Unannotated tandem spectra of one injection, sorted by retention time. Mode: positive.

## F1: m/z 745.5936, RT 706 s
{117.0891, 7}
{120.9846, 6}
{193.0816, 6}
{195.0045, 13}
{203.1781, 5}
{244.1116, 5}
{261.1057, 6}
{283.2821, 5}
{317.2130, 5}
{319.2241, 7}
{326.9143, 5}
{327.0797, 8}
{335.2219, 7}
{349.1971, 13}
{351.2230, 6}
{365.2325, 5}
{381.3052, 5}
{398.2386, 7}
{448.3173, 6}
{455.3272, 5}
{492.3452, 5}
{508.3746, 5}
{551.5129, 5}
{571.4535, 6}
{618.4783, 5}
{659.2592, 5}
{660.5295, 5}
{665.4706, 5}
{676.5762, 6}
{678.5897, 13}
{679.5844, 6}
{684.6310, 6}
{707.4348, 6}
{742.5410, 6}
{742.9513, 5}
{745.5878, 100}

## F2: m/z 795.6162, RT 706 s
{123.1158, 11}
{187.1511, 12}
{192.0103, 19}
{196.1009, 15}
{217.1037, 15}
{221.1055, 12}
{247.2040, 13}
{289.2058, 11}
{305.0920, 11}
{349.1956, 12}
{362.3392, 12}
{373.2420, 12}
{378.0312, 15}
{382.6595, 13}
{383.1568, 11}
{384.1446, 11}
{498.3707, 12}
{587.4427, 16}
{623.4958, 18}
{641.5314, 11}
{723.6194, 15}
{724.6854, 15}
{725.4452, 18}
{726.4781, 14}
{727.4963, 22}
{728.4848, 26}
{729.4952, 18}
{729.5386, 13}
{739.5026, 12}
{790.6179, 13}
{792.6704, 14}
{793.0544, 12}
{793.4894, 32}
{793.6105, 18}
{793.7141, 11}
{795.6183, 100}

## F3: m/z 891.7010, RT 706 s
{199.1150, 17}
{201.1636, 13}
{202.9776, 12}
{233.1493, 15}
{298.9810, 13}
{317.2099, 17}
{330.1878, 14}
{331.1839, 21}
{340.1888, 15}
{359.1188, 19}
{395.0915, 13}
{405.6646, 14}
{451.3580, 18}
{505.4035, 15}
{541.5455, 13}
{548.2468, 13}
{561.4072, 17}
{589.5363, 16}
{593.4324, 16}
{609.2663, 23}
{615.2482, 13}
{635.4393, 14}
{635.4742, 36}
{689.5826, 14}
{713.4977, 12}
{720.4478, 12}
{723.6196, 15}
{727.5002, 14}
{732.4061, 13}
{825.3617, 14}
{829.6578, 14}
{858.7147, 13}
{889.6705, 19}
{889.7206, 30}
{889.8626, 18}
{891.6988, 100}

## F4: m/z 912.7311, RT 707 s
{317.2076, 16}
{318.2145, 8}
{319.2187, 9}
{335.2716, 9}
{447.3544, 8}
{462.2957, 8}
{484.3495, 9}
{553.2253, 8}
{554.2285, 32}
{555.2198, 19}
{595.4669, 11}
{599.5052, 7}
{613.4838, 16}
{615.4938, 8}
{630.2375, 15}
{631.2444, 12}
{653.4730, 20}
{656.5138, 7}
{727.5795, 8}
{739.5776, 8}
{781.5981, 30}
{782.6009, 22}
{783.6205, 15}
{821.6196, 10}
{823.6541, 15}
{891.7037, 7}
{893.7047, 9}
{894.7264, 10}
{897.7327, 9}
{908.5363, 8}
{908.7048, 14}
{909.5458, 19}
{909.7090, 100}
{910.5510, 14}
{910.7131, 82}
{912.7266, 30}

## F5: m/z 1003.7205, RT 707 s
{158.9616, 18}
{206.1688, 17}
{235.1171, 21}
{258.1100, 16}
{288.1235, 16}
{297.0670, 21}
{299.2119, 17}
{314.1749, 27}
{315.1923, 17}
{325.2051, 40}
{327.2281, 22}
{328.2366, 16}
{333.1974, 21}
{469.3616, 18}
{502.3055, 18}
{527.3561, 15}
{542.3622, 17}
{556.3521, 22}
{576.5104, 16}
{583.3818, 15}
{601.5090, 18}
{659.3679, 23}
{661.4783, 16}
{721.5858, 19}
{781.5817, 21}
{849.6382, 16}
{850.6927, 18}
{869.0458, 16}
{904.7272, 15}
{934.7153, 29}
{935.7357, 100}
{936.7381, 73}
{937.7368, 51}
{938.7333, 21}
{1000.6950, 18}
{1001.3011, 22}

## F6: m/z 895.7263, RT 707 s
{135.0463, 42}
{157.1198, 42}
{165.1257, 39}
{188.1191, 37}
{203.1774, 35}
{227.1257, 37}
{287.2295, 30}
{299.0773, 44}
{303.2632, 32}
{317.2010, 66}
{351.2485, 48}
{389.2673, 32}
{396.3130, 35}
{413.3758, 34}
{447.1522, 46}
{454.2941, 32}
{480.3563, 34}
{541.3071, 43}
{595.4639, 46}
{601.5052, 41}
{613.4676, 33}
{619.4954, 32}
{645.5213, 34}
{727.4852, 59}
{729.5834, 45}
{762.6827, 31}
{769.6104, 44}
{811.5296, 32}
{831.6242, 35}
{854.9885, 44}
{891.7101, 72}
{892.4805, 34}
{892.7189, 100}
{893.6252, 38}
{893.7104, 42}
{893.8289, 38}

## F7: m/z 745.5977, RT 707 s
{107.9636, 3}
{194.9977, 3}
{211.0890, 3}
{230.1008, 3}
{247.1282, 4}
{270.9222, 4}
{301.2884, 3}
{321.2333, 3}
{332.2713, 3}
{335.2224, 5}
{337.2446, 4}
{343.2897, 4}
{349.2551, 4}
{441.3824, 3}
{451.3449, 5}
{451.3788, 3}
{452.3555, 4}
{565.3393, 5}
{579.3495, 5}
{599.5901, 7}
{607.5482, 3}
{663.5916, 3}
{674.5089, 4}
{675.5346, 3}
{675.5953, 4}
{676.5485, 4}
{676.6288, 3}
{678.5979, 7}
{703.4771, 8}
{704.9959, 3}
{713.5112, 3}
{725.5372, 4}
{729.6041, 4}
{743.4951, 4}
{743.5732, 7}
{745.5985, 100}

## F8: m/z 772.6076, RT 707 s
{148.1171, 5}
{160.8858, 4}
{195.0025, 13}
{285.1847, 4}
{313.0518, 5}
{334.1997, 6}
{405.1232, 9}
{417.3208, 6}
{440.4088, 5}
{470.3456, 4}
{572.1247, 5}
{587.3187, 8}
{587.3766, 5}
{663.5251, 5}
{672.0515, 5}
{686.6294, 7}
{703.5420, 5}
{704.6146, 100}
{704.7482, 6}
{705.5087, 5}
{705.6205, 50}
{705.7556, 5}
{706.5886, 8}
{706.6487, 5}
{713.4908, 6}
{726.5937, 11}
{727.4250, 4}
{727.4803, 21}
{728.4796, 37}
{729.4832, 29}
{730.4821, 6}
{731.5649, 5}
{768.6591, 7}
{769.5633, 5}
{770.4919, 5}
{770.5491, 7}

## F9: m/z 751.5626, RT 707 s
{177.0164, 11}
{203.1782, 8}
{303.2255, 8}
{317.2054, 9}
{327.0715, 16}
{335.2216, 8}
{340.1706, 10}
{353.2218, 13}
{355.2007, 11}
{410.1615, 9}
{453.2159, 17}
{454.2191, 15}
{466.3139, 8}
{474.3865, 8}
{477.3787, 8}
{483.2681, 9}
{529.4995, 8}
{565.4921, 11}
{566.3229, 10}
{579.3511, 75}
{580.3563, 35}
{580.7065, 8}
{581.3145, 9}
{581.3630, 14}
{614.4390, 8}
{703.4968, 11}
{704.4796, 8}
{705.5002, 100}
{706.5016, 39}
{706.6332, 9}
{707.5150, 21}
{713.4590, 83}
{714.4640, 33}
{747.5916, 9}
{749.2708, 10}
{749.6084, 34}

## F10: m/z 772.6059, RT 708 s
{192.0092, 2}
{195.0012, 6}
{195.9912, 3}
{205.0370, 2}
{250.1091, 2}
{310.2582, 2}
{335.2197, 2}
{395.0335, 2}
{407.1328, 2}
{575.5214, 3}
{595.4618, 2}
{699.0895, 2}
{704.6174, 100}
{705.5190, 3}
{705.6219, 37}
{705.7093, 3}
{706.6227, 13}
{707.6208, 3}
{726.6112, 4}
{727.4770, 14}
{727.5992, 4}
{728.4836, 18}
{729.4902, 9}
{769.5449, 2}
{769.6024, 2}
{770.5930, 3}
{770.6553, 2}

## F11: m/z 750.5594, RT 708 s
{121.0634, 13}
{158.9835, 10}
{174.0727, 11}
{236.1474, 15}
{237.1447, 8}
{327.0322, 9}
{328.0698, 18}
{353.2317, 12}
{365.2324, 8}
{401.2142, 8}
{433.2343, 9}
{451.3518, 9}
{453.2288, 35}
{551.3421, 12}
{565.3589, 10}
{579.3589, 79}
{580.3790, 14}
{582.3643, 8}
{585.4937, 9}
{598.4814, 8}
{621.3163, 9}
{691.4745, 9}
{703.4797, 8}
{705.5004, 100}
{706.5089, 65}
{708.4814, 9}
{713.4170, 11}
{713.4749, 24}
{714.4833, 9}
{730.5656, 10}
{734.5990, 23}
{746.6027, 10}
{747.5018, 15}
{747.5633, 11}
{747.6035, 16}
{748.6099, 14}

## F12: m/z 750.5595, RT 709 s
{137.1320, 18}
{285.1543, 10}
{319.2200, 10}
{320.2197, 10}
{327.0787, 34}
{353.2295, 33}
{367.2350, 15}
{408.3265, 16}
{433.3471, 11}
{453.2202, 39}
{454.2213, 33}
{579.3182, 17}
{579.3590, 51}
{579.5306, 11}
{579.5732, 12}
{580.3804, 37}
{581.3980, 16}
{582.3539, 9}
{593.3673, 15}
{681.4830, 12}
{682.5160, 11}
{691.4974, 25}
{691.6364, 14}
{692.9087, 12}
{703.4813, 18}
{705.4263, 11}
{705.5090, 100}
{705.6308, 12}
{706.5016, 82}
{706.7180, 10}
{707.5059, 24}
{713.4767, 44}
{747.5798, 23}
{747.6487, 9}
{748.4826, 14}
{748.5920, 15}

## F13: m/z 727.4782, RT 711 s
{119.1117, 1}
{177.1594, 1}
{237.2176, 1}
{244.1082, 1}
{245.2278, 1}
{262.2464, 1}
{263.2274, 1}
{265.2372, 1}
{280.2594, 4}
{297.7186, 1}
{298.2671, 1}
{316.2976, 1}
{317.1940, 1}
{331.1899, 1}
{366.4127, 1}
{371.2488, 1}
{413.3366, 1}
{419.4058, 1}
{454.4399, 1}
{525.1320, 1}
{595.2280, 1}
{608.4448, 1}
{656.3689, 1}
{659.4737, 1}
{661.4355, 1}
{664.6086, 2}
{665.6235, 2}
{666.6144, 1}
{685.4368, 1}
{708.5653, 1}
{724.4158, 1}
{724.8284, 1}
{725.1689, 1}
{725.4681, 3}
{725.8505, 1}
{727.4821, 100}

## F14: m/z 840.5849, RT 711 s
{137.1033, 3}
{138.1031, 6}
{154.1305, 4}
{173.0178, 8}
{244.1751, 3}
{264.0272, 4}
{299.1877, 4}
{364.2095, 4}
{396.3734, 5}
{494.2449, 5}
{517.3040, 3}
{559.3288, 5}
{584.2586, 7}
{592.2702, 5}
{615.5148, 3}
{658.5421, 4}
{699.7642, 9}
{702.5701, 3}
{704.6144, 100}
{704.6841, 10}
{704.8140, 5}
{705.6144, 61}
{706.5057, 5}
{706.6081, 21}
{707.5532, 4}
{707.6174, 4}
{707.9802, 3}
{725.4564, 4}
{726.5899, 4}
{739.5582, 5}
{758.4435, 5}
{771.5654, 4}
{824.4005, 3}
{837.6351, 4}
{838.5075, 4}
{840.5851, 6}

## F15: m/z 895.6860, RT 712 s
{166.0978, 5}
{177.1212, 6}
{189.1342, 5}
{206.1597, 5}
{210.0683, 5}
{221.2384, 5}
{276.1563, 5}
{301.2183, 5}
{412.2972, 4}
{453.1313, 7}
{465.2255, 5}
{468.2603, 6}
{553.4673, 5}
{593.3517, 5}
{595.4667, 17}
{596.4551, 5}
{597.4641, 5}
{617.4447, 13}
{618.4570, 8}
{619.4673, 7}
{639.4839, 5}
{656.5641, 5}
{704.6223, 7}
{720.5643, 5}
{739.5376, 5}
{771.0486, 5}
{826.6421, 5}
{831.3813, 4}
{851.6463, 7}
{891.6894, 8}
{892.7113, 11}
{893.5709, 5}
{893.6212, 5}
{893.6747, 11}
{893.7238, 13}
{895.6748, 100}

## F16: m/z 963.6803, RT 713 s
{149.1294, 10}
{153.0269, 9}
{158.9585, 11}
{233.1867, 10}
{257.1787, 15}
{261.1367, 8}
{262.1870, 8}
{339.1053, 9}
{367.2448, 19}
{385.2946, 13}
{413.1754, 8}
{459.2876, 8}
{463.2831, 8}
{499.2952, 8}
{546.4142, 11}
{595.4584, 15}
{606.9857, 8}
{617.4326, 11}
{618.4664, 15}
{622.1964, 10}
{681.5522, 9}
{685.4911, 18}
{808.6492, 10}
{838.6833, 8}
{873.6575, 8}
{895.6815, 100}
{896.6976, 53}
{897.6984, 38}
{898.6991, 12}
{930.6238, 10}
{945.6645, 8}
{959.6707, 8}
{959.7408, 16}
{960.5257, 9}
{961.0499, 8}
{961.6957, 50}

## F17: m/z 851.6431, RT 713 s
{119.0833, 13}
{180.1005, 8}
{227.0633, 11}
{244.0648, 10}
{245.1728, 7}
{253.1058, 16}
{271.2325, 13}
{283.2444, 14}
{313.2723, 7}
{321.1984, 13}
{356.0713, 9}
{395.3347, 8}
{428.1416, 13}
{525.2465, 8}
{564.0276, 9}
{568.4494, 11}
{575.5443, 9}
{589.0340, 8}
{595.4778, 17}
{625.3908, 12}
{673.5599, 7}
{678.3354, 8}
{705.6447, 8}
{717.5070, 10}
{745.6091, 16}
{749.4162, 11}
{779.7368, 8}
{811.0764, 9}
{818.6161, 8}
{842.2610, 11}
{847.9306, 10}
{848.0875, 9}
{848.6183, 7}
{849.5979, 14}
{849.7294, 9}
{851.6507, 100}

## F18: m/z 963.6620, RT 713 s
{117.0571, 18}
{149.1335, 22}
{160.0910, 12}
{237.1124, 10}
{259.1192, 11}
{261.1279, 21}
{302.1867, 12}
{355.0679, 12}
{417.2094, 11}
{447.2878, 14}
{524.2923, 10}
{533.4352, 14}
{575.4139, 15}
{616.4885, 10}
{618.4983, 12}
{685.4919, 12}
{728.5240, 12}
{835.6321, 10}
{877.9561, 12}
{892.7070, 16}
{895.6657, 100}
{896.0319, 11}
{896.6898, 81}
{897.6861, 22}
{898.7056, 18}
{899.6240, 17}
{899.6971, 16}
{907.6983, 13}
{915.6865, 11}
{946.7488, 13}
{959.6355, 18}
{959.7495, 12}
{960.5338, 12}
{960.6603, 17}
{961.6945, 40}
{961.7612, 13}

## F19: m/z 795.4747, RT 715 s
{101.0768, 5}
{236.1540, 6}
{243.1819, 5}
{249.1410, 4}
{257.2254, 6}
{279.1443, 4}
{287.1714, 8}
{322.2976, 5}
{333.2229, 4}
{376.3324, 5}
{379.2361, 4}
{432.3976, 4}
{450.2873, 5}
{471.2507, 5}
{516.3210, 5}
{524.0517, 5}
{528.3594, 5}
{623.4719, 4}
{652.6725, 4}
{723.7041, 5}
{725.5796, 4}
{726.4619, 4}
{727.4891, 100}
{728.4855, 71}
{729.4807, 7}
{729.5104, 7}
{730.5010, 4}
{762.4572, 4}
{765.4595, 5}
{776.5410, 5}
{777.5938, 5}
{791.5364, 5}
{792.5125, 7}
{793.4016, 4}
{793.4698, 7}
{793.6642, 7}

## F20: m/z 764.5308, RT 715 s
{136.0648, 3}
{183.1320, 4}
{196.0156, 5}
{257.2247, 3}
{260.0300, 4}
{261.0207, 3}
{367.2499, 4}
{388.0443, 4}
{453.2183, 12}
{454.2082, 6}
{454.2605, 3}
{469.2298, 3}
{579.3042, 4}
{579.3575, 14}
{580.3149, 4}
{580.3568, 4}
{581.3514, 3}
{594.3682, 3}
{614.5435, 3}
{627.5258, 3}
{705.5001, 19}
{706.4852, 17}
{706.6187, 4}
{707.4073, 3}
{707.4863, 3}
{708.4910, 3}
{722.6078, 3}
{725.4738, 6}
{725.5143, 4}
{726.4637, 3}
{727.4828, 100}
{728.4888, 15}
{731.9843, 3}
{743.5976, 4}
{760.5792, 3}
{761.6221, 4}

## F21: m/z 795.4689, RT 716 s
{127.1087, 4}
{198.0842, 6}
{204.1866, 5}
{254.0204, 5}
{383.1500, 8}
{384.1262, 5}
{421.2866, 4}
{483.2839, 5}
{498.3921, 4}
{504.3455, 4}
{538.3932, 4}
{554.4195, 5}
{576.5039, 5}
{610.4426, 4}
{619.3819, 5}
{637.4810, 5}
{641.4377, 4}
{652.4612, 5}
{707.6078, 5}
{725.4789, 5}
{727.4791, 100}
{728.4866, 57}
{729.4796, 14}
{729.5934, 4}
{734.9476, 7}
{735.4981, 4}
{737.5029, 5}
{761.6043, 5}
{776.6013, 5}
{777.5755, 4}
{777.6414, 6}
{778.6405, 7}
{792.4772, 4}
{793.4812, 6}
{793.5112, 8}
{793.5715, 12}

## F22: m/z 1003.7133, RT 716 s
{122.1060, 18}
{158.9609, 27}
{174.0761, 18}
{226.9490, 15}
{321.1353, 18}
{325.2079, 67}
{327.2374, 23}
{328.2299, 18}
{376.2489, 16}
{401.2660, 19}
{486.3489, 18}
{503.3387, 15}
{513.3351, 15}
{523.3398, 15}
{526.3613, 18}
{529.3693, 18}
{550.3386, 21}
{566.2579, 16}
{653.4777, 18}
{665.4998, 19}
{696.5251, 20}
{727.4869, 18}
{745.5006, 16}
{805.5910, 26}
{806.6274, 45}
{807.6032, 24}
{808.6181, 28}
{847.6295, 26}
{848.6412, 25}
{896.6784, 22}
{920.7223, 17}
{935.7303, 100}
{936.7316, 21}
{937.7228, 56}
{938.8200, 15}
{1001.7169, 19}

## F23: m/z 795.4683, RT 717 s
{117.0696, 5}
{163.1467, 7}
{198.9715, 8}
{201.0297, 10}
{265.2577, 5}
{303.3119, 5}
{305.1278, 5}
{315.2382, 6}
{329.1826, 7}
{359.8167, 4}
{373.2554, 4}
{381.3080, 4}
{437.2250, 6}
{440.2073, 4}
{455.4100, 5}
{470.9461, 6}
{480.3632, 5}
{541.3829, 7}
{597.4896, 7}
{621.7226, 4}
{657.1357, 4}
{668.8710, 6}
{677.3083, 4}
{706.5407, 5}
{725.4844, 5}
{726.3697, 4}
{727.4809, 100}
{728.4880, 39}
{729.4910, 10}
{730.4923, 4}
{731.6559, 8}
{743.4454, 4}
{762.3533, 4}
{792.4579, 7}
{793.4910, 7}
{793.6764, 5}

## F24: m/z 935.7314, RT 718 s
{195.0595, 10}
{229.1421, 10}
{335.2123, 17}
{546.3760, 10}
{555.3679, 9}
{585.4154, 10}
{597.3801, 10}
{623.4905, 10}
{635.4555, 11}
{639.4827, 12}
{653.4756, 22}
{655.4745, 18}
{680.4975, 19}
{681.4971, 9}
{683.5120, 13}
{763.5787, 13}
{765.5878, 14}
{766.5986, 11}
{796.6057, 12}
{805.5857, 48}
{806.5933, 33}
{806.6634, 10}
{807.6097, 32}
{808.5978, 15}
{808.6554, 17}
{819.6520, 10}
{847.6403, 66}
{848.6375, 40}
{849.6545, 36}
{917.7192, 22}
{918.7272, 27}
{919.7217, 22}
{920.7167, 15}
{932.6900, 17}
{933.7096, 35}
{935.7194, 100}

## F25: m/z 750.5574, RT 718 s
{107.0854, 3}
{111.1187, 4}
{144.1041, 3}
{162.9738, 2}
{163.1434, 2}
{235.0887, 3}
{258.2201, 4}
{327.0808, 14}
{328.0785, 3}
{346.4079, 3}
{359.1902, 2}
{426.1835, 2}
{453.2176, 29}
{454.2114, 9}
{455.2270, 3}
{469.2366, 2}
{469.2951, 2}
{499.0111, 2}
{537.7017, 2}
{566.3073, 2}
{579.3574, 64}
{580.3665, 14}
{580.8105, 2}
{581.3505, 5}
{659.3079, 2}
{704.4565, 3}
{705.4980, 100}
{706.5023, 49}
{707.4985, 15}
{713.4813, 2}
{725.1525, 3}
{734.5987, 2}
{747.5610, 3}
{747.6221, 3}
{748.6395, 4}
{750.5535, 3}

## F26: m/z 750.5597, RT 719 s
{236.1581, 3}
{279.2480, 3}
{327.0821, 3}
{328.0759, 3}
{328.0924, 3}
{352.2178, 2}
{371.3186, 2}
{439.2030, 2}
{453.2171, 31}
{454.2230, 6}
{455.2308, 2}
{474.3694, 3}
{579.2859, 3}
{579.3690, 45}
{580.3741, 16}
{581.3690, 7}
{590.5070, 2}
{613.1977, 2}
{651.4870, 2}
{659.4769, 2}
{663.5070, 3}
{665.5604, 3}
{705.3945, 2}
{705.4998, 100}
{706.5033, 46}
{707.3192, 3}
{707.3981, 4}
{707.5094, 11}
{725.8153, 2}
{730.5001, 2}
{746.5042, 2}
{747.0902, 3}
{747.5038, 3}
{748.6550, 4}

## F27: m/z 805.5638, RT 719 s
{101.0689, 100}
{101.1094, 14}
{102.0636, 19}
{102.1279, 15}
{123.0707, 17}
{198.9682, 12}
{198.9993, 17}
{215.0810, 16}
{217.1143, 22}
{223.1348, 15}
{233.1106, 10}
{253.1125, 11}
{333.2578, 11}
{335.2156, 15}
{351.1425, 15}
{362.0566, 14}
{367.1702, 11}
{450.3866, 10}
{502.3113, 15}
{541.3956, 10}
{621.4881, 14}
{649.5351, 10}
{705.4983, 16}
{724.7142, 17}
{728.9904, 13}
{734.5813, 20}
{735.7006, 13}
{739.6133, 11}
{745.6296, 11}
{749.4727, 13}
{774.5829, 12}
{784.8810, 10}
{802.5936, 11}
{802.6621, 10}
{803.5521, 15}
{803.6259, 21}

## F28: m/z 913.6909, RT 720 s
{95.0871, 6}
{147.0204, 5}
{206.1345, 5}
{209.1381, 6}
{317.2039, 31}
{318.2060, 9}
{335.2158, 9}
{391.2684, 5}
{502.3959, 5}
{559.3956, 7}
{565.3893, 5}
{577.5103, 6}
{595.4788, 7}
{597.4756, 9}
{633.4554, 5}
{634.4731, 8}
{635.4664, 20}
{637.4827, 8}
{656.5753, 5}
{669.5086, 7}
{683.5234, 6}
{713.5565, 8}
{748.6163, 5}
{779.5856, 5}
{780.6044, 12}
{781.6201, 18}
{784.6158, 9}
{822.6588, 7}
{823.6343, 20}
{824.6389, 14}
{825.6342, 6}
{893.7239, 10}
{909.7169, 7}
{910.7301, 8}
{911.7198, 9}
{913.6902, 100}

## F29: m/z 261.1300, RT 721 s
{121.9555, 10}
{196.8080, 8}
{202.8501, 6}
{261.1324, 100}

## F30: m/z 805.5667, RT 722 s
{101.0714, 100}
{102.1358, 5}
{121.9505, 12}
{189.1404, 11}
{217.1068, 14}
{280.0807, 11}
{304.2302, 9}
{305.0989, 7}
{311.2885, 8}
{381.1228, 9}
{403.1461, 8}
{412.9979, 7}
{418.3604, 7}
{423.1475, 8}
{437.2001, 5}
{543.9776, 9}
{588.3546, 6}
{597.4745, 16}
{619.5288, 13}
{620.4962, 9}
{705.4951, 10}
{723.6171, 6}
{724.3752, 8}
{724.5577, 7}
{725.3617, 7}
{727.4381, 6}
{736.5863, 9}
{736.6588, 6}
{739.4746, 5}
{748.6332, 5}
{756.6256, 5}
{758.5890, 8}
{767.4919, 10}
{801.4858, 5}
{801.6086, 12}
{803.6187, 13}

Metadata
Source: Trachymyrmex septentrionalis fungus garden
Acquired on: maXis
Latitude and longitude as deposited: 32.55 N, 82.12 W
Method: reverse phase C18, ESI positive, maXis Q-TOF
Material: fungus garden
Extract: dichloromethane-methanol 2:1
Dataset: IIN - Fungus-growing T. septentrionalis Gardens Extracts LC-MS/MS
